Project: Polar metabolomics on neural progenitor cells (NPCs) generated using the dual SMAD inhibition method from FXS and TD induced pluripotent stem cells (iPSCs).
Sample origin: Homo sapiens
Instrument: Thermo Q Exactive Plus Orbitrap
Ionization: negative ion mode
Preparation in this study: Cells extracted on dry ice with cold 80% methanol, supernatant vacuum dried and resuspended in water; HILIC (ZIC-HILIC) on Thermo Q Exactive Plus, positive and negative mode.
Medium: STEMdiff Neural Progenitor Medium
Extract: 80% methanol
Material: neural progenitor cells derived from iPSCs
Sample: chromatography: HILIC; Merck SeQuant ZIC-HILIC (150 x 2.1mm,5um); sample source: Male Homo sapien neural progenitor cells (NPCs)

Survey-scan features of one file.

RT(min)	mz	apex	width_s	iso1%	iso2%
9.92	207.014	1.2e7	16	6	2
9.92	136.032	2.3e6	16	-	-
9.94	505.988	1.2e7	13	11	3
9.94	424.026	2.4e6	10	23	29
9.94	565.048	1.9e7	11	18	5
9.94	527.957	1.9e6	10	22	-
9.96	78.958	1.0e7	11	-	-
9.99	402.995	1.9e6	11	11	4
10.06	118.040	1.6e6	23	8	-
10.08	134.035	2.1e6	19	-	-
10.18	259.022	3.1e6	10	8	3
10.23	91.029	2.6e6	9	-	-
10.27	184.985	3.5e6	20	4	-
10.27	151.037	1.9e6	10	13	-
10.28	303.083	5.5e7	10	12	2
10.28	285.073	1.5e7	10	12	2
10.28	401.060	1.2e7	12	12	3
10.28	489.077	4.1e6	10	15	4
10.42	121.028	1.8e6	19	-	-
10.44	91.029	3.0e6	13	-	-
10.51	168.980	1.2e7	12	3	4
10.54	195.007	2.0e6	12	5	6
10.61	236.023	1.5e6	10	7	5
10.66	106.040	1.7e7	7	-	-
10.66	78.958	4.4e6	32	-	-
10.66	91.029	2.7e6	6	-	-
10.68	166.974	2.2e6	10	-	-
10.70	88.987	2.0e6	11	-	-
10.78	611.145	3.1e7	11	26	10
10.78	305.069	4.7e6	10	28	-
10.78	633.128	1.8e6	14	22	-
10.82	261.073	1.6e6	9	8	-
10.85	247.057	4.9e6	7	9	1
10.85	229.046	1.5e6	7	11	-
10.92	96.959	1.3e7	9	-	-
10.92	89.023	4.9e6	109	-	-
10.92	91.029	2.8e6	6	-	-
10.95	482.962	2.6e6	13	-	-
10.99	129.018	1.7e6	7	-	-
11.01	120.055	1.8e6	50	-	-
11.01	118.040	1.5e6	34	8	-
11.01	294.994	1.4e6	23	7	6
11.04	191.019	6.3e7	17	7	1
11.04	111.007	5.3e6	17	5	-
11.06	173.008	3.2e6	12	8	-
11.06	129.018	1.7e6	7	9	-
11.14	338.989	7.9e6	16	7	3
11.23	107.024	1.7e6	39	-	-
11.23	150.066	1.6e6	86	-	-
11.28	78.958	2.5e6	39	-	-
11.28	96.959	1.3e6	36	-	-
11.33	121.028	1.8e6	124	-	-
11.40	304.079	2.4e6	10	11	-
11.45	91.029	3.5e6	9	-	-
11.47	106.040	2.3e7	30	-	-
11.47	92.024	2.4e6	39	-	-
11.49	120.055	2.1e6	88	8	6
11.52	132.056	6.1e6	155	-	-
11.52	91.029	3.1e6	14	-	-
11.57	422.088	2.8e6	10	16	4
11.66	106.040	1.3e7	4	-	-
11.66	304.061	1.3e6	10	11	5
11.69	82.028	2.4e6	124	6	-
11.78	78.958	1.8e6	9	-	-
12.00	106.040	1.8e7	12	-	-
12.00	91.029	2.8e6	29	-	-
12.22	78.958	1.6e6	19	-	-
12.24	91.029	2.3e6	4	-	-
12.41	91.029	3.2e6	16	-	-
12.48	123.044	2.3e6	27	-	-
12.57	342.044	2.6e6	14	-	-
12.58	663.115	1.3e6	9	24	8
12.60	320.062	6.5e7	11	12	2
12.60	302.052	2.4e7	11	12	2
12.60	240.051	5.3e6	11	11	1
12.62	110.023	1.8e6	16	8	-
12.62	159.526	1.7e6	10	13	-
12.72	106.040	2.3e7	7	-	-
12.72	91.029	3.6e6	13	-	-
12.72	122.035	3.0e6	36	-	-
12.72	123.044	2.5e6	53	-	-
12.77	145.097	1.7e6	33	8	-
12.84	89.023	3.7e6	24	-	-
12.91	91.029	3.4e6	14	-	-
13.08	106.040	1.8e7	6	-	-
13.12	173.103	1.4e7	26	7	-
13.12	131.081	2.6e6	24	6	-
13.12	195.085	1.4e6	27	9	13
13.15	106.040	2.2e7	13	-	-
13.15	132.055	5.3e6	7	-	-
13.15	122.035	3.0e6	24	-	-
13.19	172.957	3.7e6	46	-	-
13.31	94.979	6.6e6	135	-	-
13.31	81.044	1.7e6	80	-	-
13.34	109.039	7.6e6	105	-	-
13.34	91.029	3.9e6	37	-	-
13.34	136.050	3.0e6	66	-	-
13.34	92.024	2.8e6	80	4	-
13.53	123.044	2.3e6	10	-	-
13.58	122.035	3.0e6	9	-	-
13.77	107.035	1.5e7	72	-	-
13.77	91.029	4.7e6	20	-	-
13.77	122.035	4.6e6	9	-	-
13.84	122.035	3.5e6	7	-	-
14.06	92.024	2.8e6	14	-	-
14.13	89.023	3.7e6	97	3	-
14.20	106.040	2.4e7	20	-	-
14.20	122.035	3.5e6	10	-	-
14.32	109.039	1.2e7	49	-	-
14.34	132.056	1.1e7	27	7	-
14.34	145.051	9.1e6	12	7	4
14.34	122.035	6.3e6	7	6	-
14.34	91.029	6.2e6	33	-	-
14.34	131.035	6.1e6	10	6	25
14.34	148.051	6.0e6	24	-	-
14.34	136.050	5.4e6	19	-	-
14.34	134.035	5.1e6	16	6	-
14.34	163.061	4.8e6	27	8	4
14.34	92.024	4.4e6	9	-	-
14.34	118.040	4.0e6	16	6	-
14.34	121.051	3.9e6	19	-	-
14.34	157.051	3.8e6	14	9	-
14.34	120.055	3.7e6	27	7	-
14.34	105.045	3.7e6	36	6	61
14.34	133.051	3.5e6	16	-	-
14.34	130.040	3.4e6	23	8	10
14.34	175.062	3.3e6	17	8	-
14.34	107.024	3.2e6	10	-	-
14.34	171.067	3.2e6	23	9	-
14.34	159.067	3.0e6	27	9	-
14.34	150.066	3.0e6	27	-	-
14.34	124.050	2.9e6	27	-	-
14.34	93.008	2.6e6	16	-	-
14.34	189.077	2.4e6	26	8	-
14.34	186.078	2.3e6	17	12	10
14.34	147.066	2.3e6	19	-	-
14.34	123.055	2.3e6	42	-	-
14.34	149.046	2.2e6	16	-	-
14.34	90.008	2.2e6	10	-	-
14.34	187.062	2.2e6	12	-	-
14.34	173.046	2.0e6	10	8	-
14.34	160.051	2.0e6	12	-	-
14.34	202.073	1.9e6	16	-	-
14.34	119.024	1.9e6	23	-	-
14.34	177.077	1.9e6	10	-	-
14.34	146.035	1.8e6	16	-	-
14.34	172.062	1.6e6	16	-	-
14.34	144.056	1.6e6	14	-	-
14.34	150.030	1.6e6	12	-	-
14.34	123.019	1.5e6	16	-	-
14.34	190.073	1.4e6	16	-	-
14.34	138.066	1.4e6	39	-	-
14.34	198.078	1.4e6	26	-	-
14.34	116.024	1.3e6	16	-	-
14.34	146.071	1.3e6	23	-	-
14.34	216.089	1.3e6	10	-	-
14.49	122.035	3.4e6	10	-	-
14.70	106.040	2.2e7	20	-	-
14.73	109.039	9.2e6	25	-	-
14.75	122.035	3.7e6	13	-	-
14.80	123.044	2.8e6	115	-	-
14.85	106.040	2.8e7	7	-	-
15.06	106.040	2.7e7	9	-	-
15.16	106.040	3.2e7	23	-	-
15.16	109.039	1.2e7	45	-	-
15.16	91.029	5.6e6	26	6	-
15.16	122.035	5.6e6	35	-	-
15.16	92.024	3.6e6	45	-	-
15.16	95.024	2.4e6	62	-	-
15.16	111.019	1.9e6	60	-	-
15.16	94.003	1.4e6	10	-	-
15.30	105.044	2.5e6	7	-	-
15.30	121.028	1.9e6	185	-	-
15.47	91.029	4.3e6	10	-	-
15.59	107.035	1.4e7	63	-	-
15.59	83.024	1.0e7	60	4	-
15.59	91.029	5.8e6	7	-	-
15.59	122.035	5.5e6	7	-	-
15.59	136.050	4.6e6	52	6	-
15.59	92.024	3.9e6	16	5	-
15.59	121.051	3.1e6	62	-	-
15.59	108.019	2.7e6	60	-	-
15.59	105.045	2.6e6	17	10	-
15.59	123.044	2.4e6	7	-	-
15.59	110.035	2.2e6	63	-	-
15.59	98.023	2.2e6	180	-	-
15.59	125.034	2.0e6	62	-	-
15.59	162.066	1.9e6	62	-	-
15.59	137.034	1.9e6	62	-	-
15.59	97.039	1.6e6	62	-	-
15.59	161.046	1.6e6	60	-	-
15.59	164.046	1.5e6	60	-	-
15.59	152.045	1.5e6	60	-	-
15.59	138.030	1.3e6	59	-	-
16.02	106.040	2.1e7	7	-	-
16.12	106.040	1.6e7	7	-	-
16.41	106.040	2.3e7	6	-	-
16.41	131.035	3.6e6	9	-	-
16.41	93.008	1.7e6	9	-	-
16.41	90.008	1.4e6	9	-	-
16.41	119.024	1.4e6	9	-	-
16.41	146.035	1.3e6	9	-	-
16.41	173.046	1.3e6	9	-	-
